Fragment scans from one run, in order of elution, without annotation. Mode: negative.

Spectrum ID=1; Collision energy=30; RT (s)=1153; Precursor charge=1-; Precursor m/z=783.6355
| M/Z | INTENSITY |
| :--- | :--- |
| 168.998 | 91 |
| 178.963 | 84 |
| 185.207 | 100 |
//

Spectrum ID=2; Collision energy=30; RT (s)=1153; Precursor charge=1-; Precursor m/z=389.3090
| M/Z | INTENSITY |
| :--- | :--- |
| 59.014 | 100 |
//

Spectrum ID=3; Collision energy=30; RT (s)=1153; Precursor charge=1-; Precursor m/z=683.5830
| M/Z | INTENSITY |
| :--- | :--- |
| 80.778 | 100 |
| 116.600 | 91 |
//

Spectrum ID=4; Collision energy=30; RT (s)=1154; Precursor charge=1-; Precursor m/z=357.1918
| M/Z | INTENSITY |
| :--- | :--- |
| 59.014 | 100 |
| 126.868 | 47 |
| 143.072 | 72 |
| 357.189 | 73 |
//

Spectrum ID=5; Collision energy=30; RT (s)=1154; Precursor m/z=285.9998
| M/Z | INTENSITY |
| :--- | :--- |
| 51.005 | 16 |
| 59.014 | 100 |
| 66.036 | 16 |
| 75.021 | 16 |
| 225.981 | 22 |
//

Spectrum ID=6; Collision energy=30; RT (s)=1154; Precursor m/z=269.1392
| M/Z | INTENSITY |
| :--- | :--- |
| 187.096 | 100 |
//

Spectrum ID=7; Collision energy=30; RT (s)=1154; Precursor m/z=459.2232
| M/Z | INTENSITY |
| :--- | :--- |
| 59.014 | 100 |
| 61.988 | 35 |
| 142.820 | 36 |
| 153.198 | 40 |
| 194.179 | 39 |
| 355.655 | 37 |
| 459.228 | 53 |
//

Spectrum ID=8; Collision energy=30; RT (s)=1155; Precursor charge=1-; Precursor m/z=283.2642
| M/Z | INTENSITY |
| :--- | :--- |
| 201.025 | 1 |
| 283.264 | 100 |
//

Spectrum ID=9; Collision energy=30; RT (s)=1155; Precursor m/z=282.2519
| M/Z | INTENSITY |
| :--- | :--- |
| 146.854 | 6 |
| 152.829 | 6 |
| 201.025 | 7 |
| 282.252 | 100 |
//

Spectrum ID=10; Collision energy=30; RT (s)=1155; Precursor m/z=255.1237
| M/Z | INTENSITY |
| :--- | :--- |
| 255.123 | 1 |
| 255.199 | 7 |
| 255.233 | 100 |
//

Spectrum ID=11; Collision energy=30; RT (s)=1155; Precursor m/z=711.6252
| M/Z | INTENSITY |
| :--- | :--- |
| 82.916 | 44 |
| 87.058 | 41 |
| 143.118 | 44 |
| 397.371 | 67 |
| 398.375 | 87 |
| 411.293 | 41 |
| 441.415 | 96 |
| 651.635 | 100 |
| 671.974 | 49 |
//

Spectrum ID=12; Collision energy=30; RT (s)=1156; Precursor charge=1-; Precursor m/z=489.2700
| M/Z | INTENSITY |
| :--- | :--- |
| 59.014 | 100 |
| 73.029 | 51 |
| 97.066 | 45 |
| 175.146 | 45 |
| 246.160 | 37 |
| 263.078 | 36 |
| 404.771 | 37 |
| 489.274 | 54 |
//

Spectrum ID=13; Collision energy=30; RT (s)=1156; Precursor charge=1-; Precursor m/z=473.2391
| M/Z | INTENSITY |
| :--- | :--- |
| 59.014 | 100 |
| 61.988 | 23 |
| 238.876 | 25 |
//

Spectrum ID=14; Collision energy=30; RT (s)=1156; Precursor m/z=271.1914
| M/Z | INTENSITY |
| :--- | :--- |
| 266.795 | 44 |
| 271.192 | 100 |
//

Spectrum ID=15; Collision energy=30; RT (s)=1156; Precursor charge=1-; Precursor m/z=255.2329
| M/Z | INTENSITY |
| :--- | :--- |
| 173.046 | 1 |
| 255.233 | 100 |
//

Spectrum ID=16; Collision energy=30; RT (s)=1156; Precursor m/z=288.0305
| M/Z | INTENSITY |
| :--- | :--- |
| 59.014 | 100 |
| 185.963 | 7 |
| 203.973 | 12 |
| 227.973 | 15 |
| 228.981 | 4 |
//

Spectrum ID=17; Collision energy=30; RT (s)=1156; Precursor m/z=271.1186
| M/Z | INTENSITY |
| :--- | :--- |
| 59.014 | 53 |
| 87.009 | 36 |
| 211.918 | 28 |
| 221.094 | 25 |
| 223.028 | 24 |
| 262.153 | 25 |
| 271.120 | 100 |
//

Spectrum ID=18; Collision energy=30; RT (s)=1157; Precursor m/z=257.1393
| M/Z | INTENSITY |
| :--- | :--- |
| 57.035 | 54 |
| 87.009 | 65 |
| 155.071 | 56 |
| 220.075 | 36 |
| 257.141 | 100 |
//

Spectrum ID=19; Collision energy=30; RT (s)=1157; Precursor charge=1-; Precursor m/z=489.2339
| M/Z | INTENSITY |
| :--- | :--- |
| 59.014 | 100 |
| 67.380 | 34 |
| 73.651 | 39 |
| 78.716 | 40 |
| 87.009 | 44 |
| 229.569 | 52 |
| 297.989 | 35 |
//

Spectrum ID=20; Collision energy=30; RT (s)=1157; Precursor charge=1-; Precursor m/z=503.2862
| M/Z | INTENSITY |
| :--- | :--- |
| 58.057 | 35 |
| 59.014 | 100 |
| 91.894 | 46 |
//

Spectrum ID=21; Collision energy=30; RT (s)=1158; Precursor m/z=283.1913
| M/Z | INTENSITY |
| :--- | :--- |
| 201.025 | 100 |
//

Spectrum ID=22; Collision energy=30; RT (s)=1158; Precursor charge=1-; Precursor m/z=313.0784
| M/Z | INTENSITY |
| :--- | :--- |
| 59.014 | 5 |
| 74.991 | 6 |
| 91.022 | 100 |
| 297.048 | 5 |
//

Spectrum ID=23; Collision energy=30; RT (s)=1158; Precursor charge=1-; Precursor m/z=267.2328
| M/Z | INTENSITY |
| :--- | :--- |
| 59.287 | 4 |
| 60.121 | 4 |
| 66.358 | 5 |
| 114.188 | 6 |
| 189.869 | 5 |
| 267.233 | 100 |
//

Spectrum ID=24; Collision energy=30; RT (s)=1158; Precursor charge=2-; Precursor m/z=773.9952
| M/Z | INTENSITY |
| :--- | :--- |
| 152.996 | 21 |
| 303.233 | 84 |
| 304.236 | 21 |
| 305.249 | 100 |
| 306.252 | 22 |
| 439.226 | 13 |
| 441.239 | 14 |
//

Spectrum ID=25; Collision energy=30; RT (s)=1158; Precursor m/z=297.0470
| M/Z | INTENSITY |
| :--- | :--- |
| 147.988 | 37 |
| 215.093 | 44 |
| 253.220 | 44 |
| 297.048 | 100 |
//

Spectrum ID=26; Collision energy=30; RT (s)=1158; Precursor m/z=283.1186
| M/Z | INTENSITY |
| :--- | :--- |
| 201.025 | 100 |
//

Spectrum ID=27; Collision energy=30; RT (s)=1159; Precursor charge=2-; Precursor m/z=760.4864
| M/Z | INTENSITY |
| :--- | :--- |
| 152.996 | 35 |
| 213.527 | 14 |
| 227.065 | 14 |
| 277.218 | 26 |
| 278.292 | 16 |
| 279.234 | 52 |
| 281.252 | 22 |
| 303.232 | 100 |
| 304.237 | 20 |
| 305.249 | 90 |
| 306.253 | 17 |
| 439.228 | 25 |
//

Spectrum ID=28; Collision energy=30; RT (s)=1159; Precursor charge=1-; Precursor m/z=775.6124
| M/Z | INTENSITY |
| :--- | :--- |
| 137.045 | 19 |
| 142.816 | 15 |
| 152.996 | 27 |
| 303.235 | 44 |
| 304.237 | 42 |
| 305.249 | 54 |
| 306.252 | 61 |
| 715.588 | 100 |
| 716.598 | 36 |
//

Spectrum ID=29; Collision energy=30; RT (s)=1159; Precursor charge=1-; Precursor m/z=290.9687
| M/Z | INTENSITY |
| :--- | :--- |
| 59.014 | 19 |
| 61.988 | 100 |
| 127.001 | 7 |
| 159.080 | 7 |
| 166.023 | 7 |
| 241.141 | 9 |
| 244.977 | 8 |
//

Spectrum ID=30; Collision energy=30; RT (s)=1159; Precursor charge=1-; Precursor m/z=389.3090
| M/Z | INTENSITY |
| :--- | :--- |
| 59.014 | 100 |
//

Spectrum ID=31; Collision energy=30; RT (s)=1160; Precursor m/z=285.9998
| M/Z | INTENSITY |
| :--- | :--- |
| 59.014 | 100 |
| 213.756 | 17 |
| 225.979 | 22 |
| 260.809 | 16 |
//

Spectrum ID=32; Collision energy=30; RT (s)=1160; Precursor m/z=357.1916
| M/Z | INTENSITY |
| :--- | :--- |
| 59.014 | 100 |
| 113.061 | 31 |
| 265.088 | 26 |
| 351.316 | 33 |
| 357.194 | 56 |
//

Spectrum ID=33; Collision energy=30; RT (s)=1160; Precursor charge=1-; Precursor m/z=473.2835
| M/Z | INTENSITY |
| :--- | :--- |
| 59.014 | 31 |
| 63.894 | 7 |
| 97.982 | 8 |
| 351.435 | 7 |
| 453.554 | 8 |
| 473.280 | 100 |
//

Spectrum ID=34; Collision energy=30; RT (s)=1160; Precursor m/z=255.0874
| M/Z | INTENSITY |
| :--- | :--- |
| 173.045 | 100 |
//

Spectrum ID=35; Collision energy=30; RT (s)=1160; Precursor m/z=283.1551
| M/Z | INTENSITY |
| :--- | :--- |
| 201.025 | 100 |
//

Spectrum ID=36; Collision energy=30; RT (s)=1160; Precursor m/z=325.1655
| M/Z | INTENSITY |
| :--- | :--- |
| 51.000 | 93 |
| 71.962 | 100 |
//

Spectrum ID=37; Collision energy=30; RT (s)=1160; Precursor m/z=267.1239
| M/Z | INTENSITY |
| :--- | :--- |
| 54.639 | 80 |
| 130.074 | 92 |
| 141.308 | 79 |
| 179.409 | 95 |
| 194.671 | 86 |
| 259.099 | 100 |
//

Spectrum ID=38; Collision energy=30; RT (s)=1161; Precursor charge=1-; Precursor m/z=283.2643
| M/Z | INTENSITY |
| :--- | :--- |
| 201.024 | 1 |
| 283.264 | 100 |
//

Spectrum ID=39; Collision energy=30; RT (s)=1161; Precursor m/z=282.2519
| M/Z | INTENSITY |
| :--- | :--- |
| 64.991 | 6 |
| 71.983 | 5 |
| 83.977 | 5 |
| 201.026 | 8 |
| 282.252 | 100 |
//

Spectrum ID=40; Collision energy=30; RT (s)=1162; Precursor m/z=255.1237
| M/Z | INTENSITY |
| :--- | :--- |
| 154.947 | 84 |
| 255.124 | 100 |
//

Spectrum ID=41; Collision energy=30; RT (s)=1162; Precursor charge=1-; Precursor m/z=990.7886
| M/Z | INTENSITY |
| :--- | :--- |
| 279.234 | 13 |
| 305.249 | 100 |
| 692.652 | 16 |
| 861.576 | 13 |
| 990.796 | 54 |
//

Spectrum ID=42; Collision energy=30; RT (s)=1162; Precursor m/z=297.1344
| M/Z | INTENSITY |
| :--- | :--- |
| 104.059 | 100 |
//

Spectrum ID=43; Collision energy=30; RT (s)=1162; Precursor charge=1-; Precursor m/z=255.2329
| M/Z | INTENSITY |
| :--- | :--- |
| 173.046 | 1 |
| 255.233 | 100 |
//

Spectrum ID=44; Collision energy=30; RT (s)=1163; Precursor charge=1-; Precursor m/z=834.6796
| M/Z | INTENSITY |
| :--- | :--- |
| 102.162 | 4 |
| 117.872 | 5 |
| 141.017 | 100 |
| 262.648 | 5 |
| 293.576 | 5 |
//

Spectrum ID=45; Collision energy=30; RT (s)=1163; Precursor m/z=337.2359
| M/Z | INTENSITY |
| :--- | :--- |
| 59.014 | 29 |
| 62.918 | 22 |
| 255.234 | 100 |
| 317.279 | 23 |
//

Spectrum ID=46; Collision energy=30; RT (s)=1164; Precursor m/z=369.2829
| M/Z | INTENSITY |
| :--- | :--- |
| 59.014 | 34 |
| 345.663 | 16 |
| 347.196 | 16 |
| 369.283 | 100 |
//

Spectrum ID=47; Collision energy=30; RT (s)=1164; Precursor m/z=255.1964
| M/Z | INTENSITY |
| :--- | :--- |
| 173.045 | 12 |
| 255.199 | 100 |
//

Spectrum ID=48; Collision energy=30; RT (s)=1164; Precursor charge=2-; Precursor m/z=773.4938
| M/Z | INTENSITY |
| :--- | :--- |
| 152.995 | 19 |
| 303.233 | 94 |
| 303.275 | 7 |
| 304.238 | 17 |
| 305.249 | 100 |
| 305.294 | 4 |
| 306.251 | 24 |
| 348.419 | 4 |
| 439.229 | 14 |
| 440.228 | 5 |
| 441.242 | 10 |
| 692.661 | 5 |
//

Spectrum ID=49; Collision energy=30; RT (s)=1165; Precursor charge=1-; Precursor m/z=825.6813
| M/Z | INTENSITY |
| :--- | :--- |
| 104.256 | 84 |
| 167.091 | 80 |
| 343.006 | 82 |
| 451.792 | 100 |
//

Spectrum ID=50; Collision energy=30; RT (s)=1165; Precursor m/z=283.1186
| M/Z | INTENSITY |
| :--- | :--- |
| 201.025 | 100 |
//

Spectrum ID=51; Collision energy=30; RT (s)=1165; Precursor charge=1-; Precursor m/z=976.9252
| M/Z | INTENSITY |
| :--- | :--- |
| 382.848 | 22 |
| 418.177 | 20 |
| 607.277 | 21 |
| 692.660 | 100 |
//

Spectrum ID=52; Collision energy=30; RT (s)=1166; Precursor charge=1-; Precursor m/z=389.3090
| M/Z | INTENSITY |
| :--- | :--- |
| 59.014 | 100 |
//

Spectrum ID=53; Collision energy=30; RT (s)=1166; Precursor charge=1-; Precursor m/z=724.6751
| M/Z | INTENSITY |
| :--- | :--- |
| 91.031 | 24 |
| 257.275 | 27 |
| 269.251 | 26 |
| 281.249 | 30 |
| 365.376 | 25 |
| 366.382 | 29 |
| 411.389 | 100 |
| 412.390 | 91 |
| 446.011 | 27 |
| 454.425 | 70 |
| 455.431 | 41 |
| 466.428 | 47 |
| 467.430 | 73 |
| 476.327 | 27 |
| 656.580 | 30 |
| 665.649 | 40 |
| 707.682 | 43 |
//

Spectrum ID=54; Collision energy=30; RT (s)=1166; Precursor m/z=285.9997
| M/Z | INTENSITY |
| :--- | :--- |
| 59.014 | 100 |
| 61.064 | 17 |
| 74.893 | 14 |
| 115.090 | 16 |
| 225.981 | 19 |
| 255.786 | 14 |
| 263.848 | 14 |
//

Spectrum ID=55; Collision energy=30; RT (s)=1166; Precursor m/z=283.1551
| M/Z | INTENSITY |
| :--- | :--- |
| 283.198 | 1 |
| 283.264 | 100 |
//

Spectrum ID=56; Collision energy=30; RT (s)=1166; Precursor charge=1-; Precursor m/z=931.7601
| M/Z | INTENSITY |
| :--- | :--- |
| 101.111 | 87 |
| 149.826 | 89 |
| 175.157 | 91 |
| 201.759 | 92 |
| 207.794 | 88 |
| 215.161 | 85 |
| 246.908 | 89 |
| 363.096 | 85 |
| 391.107 | 87 |
| 394.817 | 94 |
| 422.143 | 85 |
| 503.203 | 89 |
| 542.411 | 97 |
| 552.627 | 92 |
| 570.396 | 85 |
| 731.022 | 87 |
| 925.018 | 100 |
| 929.055 | 92 |
//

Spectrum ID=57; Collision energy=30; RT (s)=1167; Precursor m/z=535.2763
| M/Z | INTENSITY |
| :--- | :--- |
| 59.014 | 100 |
| 164.136 | 68 |
| 284.003 | 71 |
| 359.778 | 82 |
//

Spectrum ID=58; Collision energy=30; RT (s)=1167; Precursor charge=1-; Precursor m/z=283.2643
| M/Z | INTENSITY |
| :--- | :--- |
| 201.025 | 1 |
| 283.264 | 100 |
//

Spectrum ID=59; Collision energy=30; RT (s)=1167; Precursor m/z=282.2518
| M/Z | INTENSITY |
| :--- | :--- |
| 106.985 | 5 |
| 181.079 | 5 |
| 201.026 | 14 |
| 282.252 | 100 |
//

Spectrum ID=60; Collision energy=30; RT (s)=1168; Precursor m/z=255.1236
| M/Z | INTENSITY |
| :--- | :--- |
| 173.046 | 100 |
//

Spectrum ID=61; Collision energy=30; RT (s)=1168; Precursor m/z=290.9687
| M/Z | INTENSITY |
| :--- | :--- |
| 59.014 | 16 |
| 61.988 | 100 |
| 62.038 | 7 |
| 225.939 | 6 |
| 238.951 | 7 |
//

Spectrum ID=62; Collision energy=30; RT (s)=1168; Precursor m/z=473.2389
| M/Z | INTENSITY |
| :--- | :--- |
| 59.014 | 100 |
| 97.066 | 32 |
//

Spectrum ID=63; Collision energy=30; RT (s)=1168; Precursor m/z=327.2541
| M/Z | INTENSITY |
| :--- | :--- |
| 59.014 | 58 |
| 129.832 | 20 |
| 200.181 | 24 |
| 327.257 | 100 |
//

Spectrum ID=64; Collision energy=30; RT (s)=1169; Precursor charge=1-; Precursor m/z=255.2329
| M/Z | INTENSITY |
| :--- | :--- |
| 87.009 | 1 |
| 173.045 | 1 |
| 255.233 | 100 |
//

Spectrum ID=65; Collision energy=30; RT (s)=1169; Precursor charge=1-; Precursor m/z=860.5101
| M/Z | INTENSITY |
| :--- | :--- |
| 91.622 | 73 |
| 104.738 | 73 |
| 291.034 | 100 |
| 472.969 | 91 |
| 490.190 | 100 |
//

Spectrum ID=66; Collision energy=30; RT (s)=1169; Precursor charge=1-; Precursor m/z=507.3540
| M/Z | INTENSITY |
| :--- | :--- |
| 59.014 | 100 |
| 61.988 | 50 |
| 78.953 | 25 |
| 262.211 | 31 |
//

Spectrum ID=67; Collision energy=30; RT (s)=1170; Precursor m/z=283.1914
| M/Z | INTENSITY |
| :--- | :--- |
| 201.026 | 100 |
//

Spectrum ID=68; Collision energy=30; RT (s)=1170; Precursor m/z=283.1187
| M/Z | INTENSITY |
| :--- | :--- |
| 201.024 | 100 |
//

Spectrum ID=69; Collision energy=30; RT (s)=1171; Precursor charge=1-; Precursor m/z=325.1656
| M/Z | INTENSITY |
| :--- | :--- |
| 56.082 | 28 |
| 113.931 | 31 |
| 172.211 | 31 |
| 325.169 | 100 |
//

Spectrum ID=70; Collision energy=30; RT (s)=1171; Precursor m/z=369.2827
| M/Z | INTENSITY |
| :--- | :--- |
| 59.014 | 30 |
| 99.009 | 21 |
| 131.941 | 10 |
| 323.144 | 12 |
| 369.284 | 100 |
//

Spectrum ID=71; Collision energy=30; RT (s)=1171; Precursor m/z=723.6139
| M/Z | INTENSITY |
| :--- | :--- |
| 223.207 | 9 |
| 249.222 | 6 |
| 377.379 | 5 |
| 378.383 | 4 |
| 394.405 | 6 |
| 395.402 | 6 |
| 420.421 | 21 |
| 421.425 | 24 |
| 437.419 | 4 |
| 631.627 | 6 |
| 633.637 | 12 |
| 662.646 | 19 |
| 663.650 | 100 |
//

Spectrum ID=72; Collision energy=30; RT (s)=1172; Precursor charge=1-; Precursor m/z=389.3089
| M/Z | INTENSITY |
| :--- | :--- |
| 59.014 | 100 |
//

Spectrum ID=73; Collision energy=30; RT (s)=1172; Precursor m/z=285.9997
| M/Z | INTENSITY |
| :--- | :--- |
| 59.014 | 100 |
//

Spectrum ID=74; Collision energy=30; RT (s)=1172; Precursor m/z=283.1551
| M/Z | INTENSITY |
| :--- | :--- |
| 283.198 | 1 |
| 283.264 | 100 |
//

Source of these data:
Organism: Caenorhabditis elegans
Mass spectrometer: Thermo Orbitrap ID-X Tribrid
Method: negative mode lipidomics, C18
Material: whole worms (day 1 adults)
Medium: NGM plates with OP50, 51 mM NaCl
Time: day 1 adult
Genotype: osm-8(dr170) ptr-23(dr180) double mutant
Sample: sample source: C.Elegans tissue
Study: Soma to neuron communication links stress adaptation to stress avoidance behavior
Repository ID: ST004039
